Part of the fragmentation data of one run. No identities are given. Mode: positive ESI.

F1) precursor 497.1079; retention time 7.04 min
[
- m/z=353.1978 | intensity=999
- m/z=479.2392 | intensity=368
- m/z=351.1838 | intensity=180
- m/z=354.2350 | intensity=168
- m/z=335.1887 | intensity=110
- m/z=477.1280 | intensity=85
- m/z=480.2450 | intensity=85
- m/z=478.2085 | intensity=49
- m/z=352.1731 | intensity=45
- m/z=336.1924 | intensity=28
- m/z=221.0940 | intensity=26
- m/z=470.3488 | intensity=23
- m/z=235.0997 | intensity=22
]

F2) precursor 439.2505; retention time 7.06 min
[
- m/z=277.2002 | intensity=999
- m/z=421.2563 | intensity=921
- m/z=403.2112 | intensity=347
- m/z=295.1696 | intensity=298
- m/z=177.1474 | intensity=281
- m/z=419.2164 | intensity=220
- m/z=420.2123 | intensity=213
- m/z=278.2000 | intensity=194
- m/z=275.2016 | intensity=185
- m/z=422.1850 | intensity=158
- m/z=321.1839 | intensity=142
- m/z=339.1295 | intensity=133
- m/z=283.1755 | intensity=108
- m/z=167.0862 | intensity=107
- m/z=279.1549 | intensity=104
- m/z=296.2403 | intensity=95
- m/z=394.2371 | intensity=94
- m/z=357.2177 | intensity=86
- m/z=227.0279 | intensity=85
- m/z=293.1157 | intensity=85
- m/z=363.1991 | intensity=82
- m/z=385.2824 | intensity=76
]

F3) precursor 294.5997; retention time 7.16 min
[
- m/z=209.0839 | intensity=999
- m/z=183.0324 | intensity=302
- m/z=261.1461 | intensity=174
- m/z=193.0681 | intensity=156
- m/z=155.0414 | intensity=152
- m/z=275.1402 | intensity=140
- m/z=109.1250 | intensity=121
- m/z=277.1697 | intensity=105
- m/z=205.1038 | intensity=104
- m/z=207.1623 | intensity=99
- m/z=137.0575 | intensity=93
- m/z=210.0755 | intensity=87
- m/z=229.1785 | intensity=82
- m/z=167.0889 | intensity=67
- m/z=151.0202 | intensity=65
- m/z=125.0883 | intensity=65
- m/z=276.2438 | intensity=63
- m/z=177.0721 | intensity=56
- m/z=189.0092 | intensity=56
- m/z=107.0327 | intensity=50
- m/z=221.0784 | intensity=50
- m/z=223.0699 | intensity=50
]

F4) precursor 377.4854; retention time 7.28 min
[
- m/z=359.1816 | intensity=999
- m/z=307.2097 | intensity=916
- m/z=279.2095 | intensity=404
- m/z=358.2558 | intensity=380
- m/z=293.2370 | intensity=363
- m/z=266.0942 | intensity=338
- m/z=320.0704 | intensity=324
- m/z=333.2908 | intensity=246
- m/z=306.1052 | intensity=242
- m/z=251.1174 | intensity=205
- m/z=330.2241 | intensity=190
- m/z=335.1290 | intensity=184
- m/z=319.0138 | intensity=182
- m/z=334.2598 | intensity=178
- m/z=360.1046 | intensity=177
- m/z=321.0811 | intensity=169
- m/z=313.1815 | intensity=166
- m/z=195.1459 | intensity=164
- m/z=247.0916 | intensity=160
- m/z=237.0742 | intensity=160
- m/z=253.2603 | intensity=156
- m/z=250.1008 | intensity=153
]

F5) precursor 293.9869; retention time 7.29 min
[
- m/z=217.1372 | intensity=999
- m/z=183.0169 | intensity=574
- m/z=275.1454 | intensity=424
- m/z=209.0836 | intensity=385
- m/z=261.0821 | intensity=331
- m/z=177.1797 | intensity=293
- m/z=151.0843 | intensity=185
- m/z=109.1005 | intensity=165
- m/z=205.1945 | intensity=158
- m/z=163.0254 | intensity=149
- m/z=107.0348 | intensity=148
- m/z=137.1358 | intensity=144
- m/z=219.1526 | intensity=139
- m/z=168.9974 | intensity=139
- m/z=208.0923 | intensity=123
- m/z=215.1076 | intensity=109
- m/z=155.0195 | intensity=102
- m/z=187.1659 | intensity=100
- m/z=257.1327 | intensity=94
- m/z=183.1023 | intensity=92
- m/z=145.0487 | intensity=92
- m/z=218.0825 | intensity=90
]

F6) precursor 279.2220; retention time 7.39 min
[
- m/z=151.0292 | intensity=999
- m/z=259.2801 | intensity=797
- m/z=259.0465 | intensity=686
- m/z=261.2236 | intensity=498
- m/z=267.7092 | intensity=486
- m/z=176.9640 | intensity=456
- m/z=261.0217 | intensity=438
- m/z=187.1347 | intensity=434
- m/z=148.9753 | intensity=416
- m/z=240.8344 | intensity=366
- m/z=207.1489 | intensity=364
- m/z=185.2318 | intensity=348
- m/z=152.0565 | intensity=339
- m/z=208.0712 | intensity=335
- m/z=243.1937 | intensity=320
- m/z=194.9864 | intensity=309
- m/z=244.9440 | intensity=275
- m/z=220.0084 | intensity=274
- m/z=125.1590 | intensity=257
- m/z=175.0903 | intensity=255
- m/z=245.1405 | intensity=254
- m/z=199.1502 | intensity=237
]

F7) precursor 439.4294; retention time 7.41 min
[
- m/z=421.2167 | intensity=999
- m/z=341.1257 | intensity=500
- m/z=403.2278 | intensity=338
- m/z=420.2208 | intensity=270
- m/z=422.1715 | intensity=235
- m/z=297.1019 | intensity=204
- m/z=423.2410 | intensity=187
- m/z=283.1269 | intensity=113
- m/z=277.0878 | intensity=102
- m/z=393.2066 | intensity=101
- m/z=279.0893 | intensity=93
- m/z=333.1390 | intensity=91
- m/z=285.1919 | intensity=90
- m/z=201.0194 | intensity=90
- m/z=351.1693 | intensity=88
- m/z=305.1416 | intensity=83
- m/z=404.2557 | intensity=83
- m/z=177.1095 | intensity=73
- m/z=385.1547 | intensity=69
- m/z=265.1678 | intensity=68
- m/z=325.1571 | intensity=66
- m/z=369.1653 | intensity=65
]

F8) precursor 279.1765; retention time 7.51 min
[
- m/z=207.0656 | intensity=999
- m/z=208.1050 | intensity=245
- m/z=259.1388 | intensity=134
- m/z=181.0598 | intensity=80
- m/z=219.0239 | intensity=72
- m/z=179.1498 | intensity=64
- m/z=139.0480 | intensity=58
- m/z=149.0658 | intensity=53
- m/z=221.0724 | intensity=52
- m/z=125.0684 | intensity=49
- m/z=147.0968 | intensity=45
- m/z=241.1859 | intensity=45
- m/z=167.0751 | intensity=43
- m/z=150.9961 | intensity=34
- m/z=165.1118 | intensity=33
- m/z=123.0796 | intensity=32
- m/z=107.1475 | intensity=26
- m/z=174.9937 | intensity=26
- m/z=161.1883 | intensity=26
- m/z=253.0846 | intensity=24
- m/z=184.1375 | intensity=23
- m/z=145.1024 | intensity=22
]

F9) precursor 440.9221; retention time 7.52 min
[
- m/z=421.2443 | intensity=999
- m/z=423.2581 | intensity=793
- m/z=405.2432 | intensity=347
- m/z=422.2015 | intensity=268
- m/z=403.2298 | intensity=198
- m/z=311.1693 | intensity=145
- m/z=265.1317 | intensity=127
- m/z=283.1988 | intensity=116
- m/z=406.2755 | intensity=115
- m/z=387.2545 | intensity=110
- m/z=424.1860 | intensity=107
- m/z=404.2360 | intensity=96
- m/z=285.2025 | intensity=94
- m/z=200.9998 | intensity=92
- m/z=305.1538 | intensity=90
- m/z=341.1313 | intensity=84
- m/z=313.1710 | intensity=84
- m/z=393.2407 | intensity=81
- m/z=277.2099 | intensity=77
- m/z=353.1321 | intensity=75
- m/z=255.1596 | intensity=75
- m/z=267.1732 | intensity=75
]

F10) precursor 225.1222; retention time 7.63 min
[
- m/z=177.0816 | intensity=999
- m/z=164.0844 | intensity=557
- m/z=166.8967 | intensity=531
- m/z=124.0765 | intensity=473
- m/z=139.1098 | intensity=427
- m/z=123.1140 | intensity=329
- m/z=201.0221 | intensity=319
- m/z=154.9902 | intensity=296
- m/z=205.1564 | intensity=281
- m/z=153.0528 | intensity=165
- m/z=132.9889 | intensity=152
- m/z=178.1477 | intensity=132
- m/z=220.8408 | intensity=125
- m/z=204.8028 | intensity=117
- m/z=207.0534 | intensity=102
- m/z=159.1734 | intensity=87
- m/z=208.0217 | intensity=85
- m/z=113.1137 | intensity=68
- m/z=189.0832 | intensity=62
- m/z=147.9787 | intensity=21
]

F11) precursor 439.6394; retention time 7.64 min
[
- m/z=421.2480 | intensity=999
- m/z=423.2380 | intensity=564
- m/z=285.1498 | intensity=362
- m/z=405.2194 | intensity=306
- m/z=403.2302 | intensity=289
- m/z=420.2459 | intensity=234
- m/z=267.1306 | intensity=206
- m/z=283.0885 | intensity=198
- m/z=422.1497 | intensity=144
- m/z=293.0820 | intensity=117
- m/z=265.1723 | intensity=95
- m/z=281.0927 | intensity=95
- m/z=286.2211 | intensity=94
- m/z=369.1924 | intensity=87
- m/z=263.1197 | intensity=79
- m/z=284.1767 | intensity=72
- m/z=324.2043 | intensity=69
- m/z=335.2356 | intensity=68
- m/z=297.1010 | intensity=68
- m/z=351.1190 | intensity=65
- m/z=239.1094 | intensity=63
- m/z=245.0889 | intensity=63
]

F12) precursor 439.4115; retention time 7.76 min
[
- m/z=421.2154 | intensity=999
- m/z=422.2531 | intensity=348
- m/z=420.2284 | intensity=324
- m/z=403.2134 | intensity=307
- m/z=423.3154 | intensity=182
- m/z=283.1435 | intensity=159
- m/z=393.2029 | intensity=135
- m/z=265.1564 | intensity=117
- m/z=323.1702 | intensity=116
- m/z=284.1459 | intensity=113
- m/z=375.1731 | intensity=109
- m/z=281.1355 | intensity=104
- m/z=351.1252 | intensity=99
- m/z=267.2030 | intensity=98
- m/z=333.2057 | intensity=98
- m/z=419.2059 | intensity=97
- m/z=385.2733 | intensity=72
- m/z=285.1609 | intensity=69
- m/z=297.0764 | intensity=65
- m/z=271.1128 | intensity=61
- m/z=335.2178 | intensity=60
- m/z=404.2418 | intensity=60
]

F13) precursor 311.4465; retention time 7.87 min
[
- m/z=184.0414 | intensity=999
- m/z=293.1187 | intensity=507
- m/z=183.0422 | intensity=438
- m/z=191.0562 | intensity=426
- m/z=251.1084 | intensity=373
- m/z=153.0797 | intensity=251
- m/z=185.0769 | intensity=143
- m/z=237.1344 | intensity=135
- m/z=205.0695 | intensity=134
- m/z=261.1394 | intensity=124
- m/z=181.0829 | intensity=104
- m/z=219.0555 | intensity=100
- m/z=125.0764 | intensity=99
- m/z=192.0985 | intensity=77
- m/z=233.1590 | intensity=75
- m/z=294.1322 | intensity=69
- m/z=140.9539 | intensity=66
- m/z=169.0900 | intensity=63
- m/z=193.0374 | intensity=60
- m/z=121.1579 | intensity=59
- m/z=223.1507 | intensity=58
- m/z=268.0792 | intensity=56
]

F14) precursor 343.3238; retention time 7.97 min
[
- m/z=240.2066 | intensity=999
- m/z=275.0821 | intensity=244
- m/z=241.1688 | intensity=166
- m/z=324.1932 | intensity=84
- m/z=325.1750 | intensity=65
- m/z=297.1208 | intensity=55
- m/z=307.2087 | intensity=46
- m/z=293.1175 | intensity=38
- m/z=299.0841 | intensity=35
- m/z=269.9987 | intensity=34
- m/z=319.7448 | intensity=32
- m/z=240.8157 | intensity=32
- m/z=183.0471 | intensity=31
- m/z=242.2912 | intensity=28
- m/z=330.1476 | intensity=28
- m/z=304.3044 | intensity=26
- m/z=333.2164 | intensity=26
- m/z=323.2843 | intensity=26
]

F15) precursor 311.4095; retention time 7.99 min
[
- m/z=293.1483 | intensity=999
- m/z=184.0574 | intensity=711
- m/z=292.1334 | intensity=608
- m/z=283.1508 | intensity=317
- m/z=237.0648 | intensity=299
- m/z=185.0653 | intensity=266
- m/z=251.1200 | intensity=255
- m/z=190.9409 | intensity=216
- m/z=180.8607 | intensity=213
- m/z=109.1137 | intensity=209
- m/z=270.0665 | intensity=209
- m/z=182.9979 | intensity=184
- m/z=222.1155 | intensity=176
- m/z=261.2595 | intensity=168
- m/z=226.9649 | intensity=167
- m/z=225.1276 | intensity=157
- m/z=274.1156 | intensity=157
- m/z=231.9451 | intensity=156
- m/z=289.0541 | intensity=150
- m/z=138.9903 | intensity=148
- m/z=159.0528 | intensity=139
- m/z=214.9330 | intensity=130
]

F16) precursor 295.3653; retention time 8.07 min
[
- m/z=184.0361 | intensity=999
- m/z=275.1917 | intensity=289
- m/z=141.0637 | intensity=268
- m/z=185.0649 | intensity=249
- m/z=183.0479 | intensity=215
- m/z=109.1209 | intensity=210
- m/z=119.1260 | intensity=203
- m/z=207.1225 | intensity=199
- m/z=277.1946 | intensity=180
- m/z=175.1336 | intensity=152
- m/z=169.0264 | intensity=133
- m/z=189.1338 | intensity=122
- m/z=137.0144 | intensity=121
- m/z=257.1238 | intensity=115
- m/z=127.1323 | intensity=102
- m/z=167.0316 | intensity=95
- m/z=203.0538 | intensity=94
- m/z=161.1585 | intensity=85
- m/z=221.1291 | intensity=80
- m/z=208.0471 | intensity=74
- m/z=259.2846 | intensity=73
- m/z=180.9982 | intensity=65
]

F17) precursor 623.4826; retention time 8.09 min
[
- m/z=503.1898 | intensity=999
- m/z=443.2407 | intensity=930
- m/z=203.0450 | intensity=892
- m/z=504.2198 | intensity=489
- m/z=444.2049 | intensity=261
- m/z=581.3890 | intensity=155
- m/z=580.7185 | intensity=152
- m/z=580.9946 | intensity=136
- m/z=505.1177 | intensity=122
- m/z=607.1179 | intensity=105
- m/z=525.3191 | intensity=104
- m/z=606.2349 | intensity=97
- m/z=461.2621 | intensity=94
- m/z=328.1478 | intensity=89
- m/z=379.1769 | intensity=84
- m/z=462.1949 | intensity=83
- m/z=544.0837 | intensity=82
- m/z=289.1730 | intensity=74
- m/z=524.9311 | intensity=72
- m/z=204.0311 | intensity=70
- m/z=605.1880 | intensity=68
- m/z=587.2483 | intensity=67
]

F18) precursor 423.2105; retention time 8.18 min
[
- m/z=351.0962 | intensity=999
- m/z=369.0997 | intensity=930
- m/z=295.1082 | intensity=683
- m/z=405.2602 | intensity=675
- m/z=223.0704 | intensity=618
- m/z=267.0768 | intensity=608
- m/z=403.1731 | intensity=470
- m/z=307.0925 | intensity=459
- m/z=404.1452 | intensity=300
- m/z=360.3032 | intensity=258
- m/z=279.2191 | intensity=246
- m/z=277.0710 | intensity=217
- m/z=282.9905 | intensity=202
- m/z=265.0520 | intensity=186
- m/z=402.4593 | intensity=184
- m/z=338.1780 | intensity=183
- m/z=328.1161 | intensity=182
- m/z=377.2422 | intensity=180
- m/z=149.1781 | intensity=179
- m/z=309.2404 | intensity=173
- m/z=370.1201 | intensity=164
- m/z=197.0849 | intensity=152
]

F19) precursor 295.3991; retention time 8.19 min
[
- m/z=181.0608 | intensity=999
- m/z=277.1919 | intensity=919
- m/z=189.0854 | intensity=825
- m/z=184.1078 | intensity=527
- m/z=207.0897 | intensity=481
- m/z=161.1639 | intensity=466
- m/z=109.1049 | intensity=378
- m/z=147.1179 | intensity=372
- m/z=151.1143 | intensity=367
- m/z=275.1497 | intensity=327
- m/z=121.1395 | intensity=298
- m/z=276.1440 | intensity=287
- m/z=119.0758 | intensity=275
- m/z=141.0221 | intensity=261
- m/z=179.1143 | intensity=251
- m/z=133.0971 | intensity=235
- m/z=137.1105 | intensity=210
- m/z=149.1238 | intensity=204
- m/z=175.0693 | intensity=179
- m/z=173.0370 | intensity=166
- m/z=107.1201 | intensity=164
- m/z=123.0712 | intensity=160
]

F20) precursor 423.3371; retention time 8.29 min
[
- m/z=403.2242 | intensity=999
- m/z=405.2061 | intensity=858
- m/z=267.1378 | intensity=439
- m/z=404.2223 | intensity=313
- m/z=406.2334 | intensity=299
- m/z=265.1128 | intensity=240
- m/z=387.2346 | intensity=236
- m/z=385.2148 | intensity=151
- m/z=249.0887 | intensity=151
- m/z=269.1155 | intensity=136
- m/z=317.1758 | intensity=133
- m/z=293.1390 | intensity=130
- m/z=277.2014 | intensity=120
- m/z=335.1544 | intensity=119
- m/z=307.1493 | intensity=105
- m/z=266.1241 | intensity=104
- m/z=395.2093 | intensity=103
- m/z=291.0862 | intensity=101
- m/z=311.1235 | intensity=101
- m/z=295.0927 | intensity=98
- m/z=323.1577 | intensity=97
- m/z=369.2071 | intensity=93
]

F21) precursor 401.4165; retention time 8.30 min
[
- m/z=201.0912 | intensity=999
- m/z=246.1293 | intensity=609
- m/z=383.2100 | intensity=465
- m/z=329.0735 | intensity=444
- m/z=263.1042 | intensity=442
- m/z=311.0859 | intensity=237
- m/z=247.1201 | intensity=220
- m/z=231.0464 | intensity=197
- m/z=356.1213 | intensity=172
- m/z=399.2415 | intensity=140
- m/z=128.9926 | intensity=135
- m/z=384.2249 | intensity=135
- m/z=245.1076 | intensity=133
- m/z=357.0896 | intensity=125
- m/z=255.1134 | intensity=120
- m/z=182.9885 | intensity=110
- m/z=327.1766 | intensity=107
- m/z=341.2071 | intensity=93
- m/z=358.7960 | intensity=91
- m/z=347.2101 | intensity=83
- m/z=273.1072 | intensity=78
- m/z=355.1812 | intensity=78
]

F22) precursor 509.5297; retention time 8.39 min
[
- m/z=347.2279 | intensity=999
- m/z=329.2047 | intensity=839
- m/z=203.0247 | intensity=558
- m/z=330.2355 | intensity=201
- m/z=348.2350 | intensity=176
- m/z=493.1399 | intensity=50
- m/z=389.2376 | intensity=50
- m/z=491.2205 | intensity=49
- m/z=495.3662 | intensity=44
- m/z=479.2884 | intensity=40
- m/z=448.2947 | intensity=32
- m/z=492.1450 | intensity=31
- m/z=331.1801 | intensity=29
- m/z=410.1403 | intensity=29
- m/z=451.1524 | intensity=28
- m/z=350.0767 | intensity=27
- m/z=261.2068 | intensity=26
- m/z=473.1758 | intensity=25
- m/z=351.1157 | intensity=23
- m/z=472.1328 | intensity=22
- m/z=475.8968 | intensity=22
- m/z=481.0083 | intensity=21
]

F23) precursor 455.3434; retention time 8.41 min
[
- m/z=437.2180 | intensity=999
- m/z=419.2058 | intensity=624
- m/z=435.2096 | intensity=260
- m/z=438.2618 | intensity=232
- m/z=279.1293 | intensity=209
- m/z=417.2176 | intensity=198
- m/z=409.2384 | intensity=175
- m/z=283.1319 | intensity=167
- m/z=420.1989 | intensity=166
- m/z=436.2576 | intensity=164
- m/z=391.1208 | intensity=161
- m/z=265.1545 | intensity=153
- m/z=418.2314 | intensity=137
- m/z=267.0395 | intensity=120
- m/z=281.0984 | intensity=113
- m/z=263.1281 | intensity=112
- m/z=239.1302 | intensity=100
- m/z=401.2099 | intensity=98
- m/z=373.2316 | intensity=97
- m/z=255.1043 | intensity=95
- m/z=393.2608 | intensity=82
- m/z=301.1000 | intensity=79
]

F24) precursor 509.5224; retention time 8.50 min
[
- m/z=347.2632 | intensity=999
- m/z=329.2637 | intensity=833
- m/z=492.1357 | intensity=751
- m/z=491.1524 | intensity=721
- m/z=428.0753 | intensity=632
- m/z=493.2206 | intensity=552
- m/z=490.2115 | intensity=422
- m/z=202.9542 | intensity=369
- m/z=423.1584 | intensity=300
- m/z=429.0332 | intensity=296
- m/z=464.2509 | intensity=284
- m/z=348.2585 | intensity=254
- m/z=477.2263 | intensity=242
- m/z=424.1873 | intensity=227
- m/z=377.1323 | intensity=208
- m/z=330.3062 | intensity=207
- m/z=215.1257 | intensity=197
- m/z=422.1147 | intensity=191
- m/z=482.2597 | intensity=183
- m/z=475.1419 | intensity=179
- m/z=465.1717 | intensity=167
- m/z=455.2294 | intensity=152
]

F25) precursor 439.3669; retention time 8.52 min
[
- m/z=285.1456 | intensity=999
- m/z=421.2540 | intensity=332
- m/z=284.1225 | intensity=207
- m/z=283.1351 | intensity=183
- m/z=286.1923 | intensity=175
- m/z=267.1803 | intensity=143
- m/z=403.2186 | intensity=96
- m/z=420.2135 | intensity=92
- m/z=423.2443 | intensity=62
- m/z=410.2176 | intensity=51
- m/z=155.0468 | intensity=50
- m/z=268.1058 | intensity=46
- m/z=385.1202 | intensity=42
- m/z=422.1550 | intensity=41
- m/z=366.1708 | intensity=38
- m/z=323.2061 | intensity=38
- m/z=404.3274 | intensity=36
- m/z=227.0788 | intensity=33
- m/z=305.1605 | intensity=32
- m/z=281.0928 | intensity=29
- m/z=211.1169 | intensity=28
- m/z=422.3077 | intensity=28
]

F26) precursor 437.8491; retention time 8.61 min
[
- m/z=303.0889 | intensity=999
- m/z=283.1435 | intensity=996
- m/z=265.1125 | intensity=520
- m/z=421.2942 | intensity=476
- m/z=419.1630 | intensity=337
- m/z=285.1924 | intensity=321
- m/z=267.1473 | intensity=290
- m/z=403.2195 | intensity=160
- m/z=420.2644 | intensity=159
- m/z=281.1564 | intensity=155
- m/z=284.1854 | intensity=154
- m/z=304.0734 | intensity=143
- m/z=325.1286 | intensity=113
- m/z=401.1775 | intensity=106
- m/z=171.0851 | intensity=104
- m/z=385.2310 | intensity=90
- m/z=211.0799 | intensity=87
- m/z=263.1205 | intensity=86
- m/z=321.0162 | intensity=83
- m/z=407.1110 | intensity=83
- m/z=393.2642 | intensity=79
- m/z=309.1573 | intensity=78
]

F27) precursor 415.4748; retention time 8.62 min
[
- m/z=119.1050 | intensity=999
- m/z=295.0554 | intensity=273
- m/z=397.1486 | intensity=162
- m/z=133.0787 | intensity=140
- m/z=120.1081 | intensity=95
- m/z=277.0298 | intensity=84
- m/z=279.0984 | intensity=81
- m/z=398.1060 | intensity=53
- m/z=127.0823 | intensity=46
- m/z=247.1165 | intensity=42
- m/z=259.0634 | intensity=39
- m/z=151.0418 | intensity=35
- m/z=115.0452 | intensity=29
- m/z=294.8011 | intensity=28
- m/z=251.0927 | intensity=22
- m/z=145.0560 | intensity=22
- m/z=246.8652 | intensity=22
]

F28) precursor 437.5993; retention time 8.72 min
[
- m/z=283.1515 | intensity=999
- m/z=419.2251 | intensity=283
- m/z=284.1528 | intensity=242
- m/z=421.2550 | intensity=164
- m/z=303.1425 | intensity=159
- m/z=420.2449 | intensity=131
- m/z=255.1431 | intensity=110
- m/z=254.1747 | intensity=94
- m/z=281.1832 | intensity=91
- m/z=401.2195 | intensity=89
- m/z=403.2328 | intensity=71
- m/z=237.1780 | intensity=63
- m/z=391.2223 | intensity=57
- m/z=285.1534 | intensity=56
- m/z=265.1083 | intensity=56
- m/z=267.2549 | intensity=52
- m/z=253.0624 | intensity=47
- m/z=383.2059 | intensity=41
- m/z=418.0927 | intensity=41
- m/z=282.1530 | intensity=39
- m/z=161.0572 | intensity=39
- m/z=223.1471 | intensity=34
]

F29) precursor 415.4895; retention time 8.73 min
[
- m/z=119.1313 | intensity=999
- m/z=295.0719 | intensity=297
- m/z=397.1892 | intensity=248
- m/z=277.0794 | intensity=122
- m/z=133.0769 | intensity=120
- m/z=127.1256 | intensity=94
- m/z=279.1326 | intensity=88
- m/z=120.0577 | intensity=84
- m/z=396.2808 | intensity=76
- m/z=216.9974 | intensity=63
- m/z=246.9522 | intensity=56
- m/z=316.8414 | intensity=48
- m/z=199.1149 | intensity=47
- m/z=115.0331 | intensity=45
- m/z=227.9836 | intensity=45
- m/z=270.9929 | intensity=43
- m/z=324.3798 | intensity=40
- m/z=134.0603 | intensity=39
- m/z=340.0699 | intensity=33
- m/z=398.0123 | intensity=33
- m/z=399.1625 | intensity=31
- m/z=333.2119 | intensity=30
]

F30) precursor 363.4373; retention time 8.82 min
[
- m/z=345.1513 | intensity=999
- m/z=305.1777 | intensity=426
- m/z=243.1470 | intensity=294
- m/z=319.9934 | intensity=289
- m/z=345.8987 | intensity=285
- m/z=346.1722 | intensity=232
- m/z=264.1156 | intensity=230
- m/z=326.1190 | intensity=218
- m/z=351.1159 | intensity=212
- m/z=333.2224 | intensity=209
- m/z=184.0531 | intensity=190
- m/z=334.9507 | intensity=168
- m/z=344.1834 | intensity=145
- m/z=255.2097 | intensity=144
- m/z=325.8662 | intensity=141
- m/z=288.9906 | intensity=141
- m/z=338.2122 | intensity=141
- m/z=257.0531 | intensity=138
- m/z=146.0531 | intensity=135
- m/z=162.0419 | intensity=128
- m/z=250.1607 | intensity=124
- m/z=166.0173 | intensity=123
]

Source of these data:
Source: Fungi
Mass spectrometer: amaZon X
Preparation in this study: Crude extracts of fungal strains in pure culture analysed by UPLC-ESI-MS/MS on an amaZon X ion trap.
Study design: Crude extracts of many fungal strains isolated from plant root endosphere were profiled by UPLC-ESI-MS/MS for chemotaxonomy. Each run is a different strain in pure culture.
Run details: material: crude extract of pure fungal culture; setting: root endosphere isolate; method: UPLC-ESI-MS/MS, amaZon X
Dataset: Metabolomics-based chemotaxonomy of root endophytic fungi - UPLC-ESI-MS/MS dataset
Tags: Endophytes, Fungi
Accession: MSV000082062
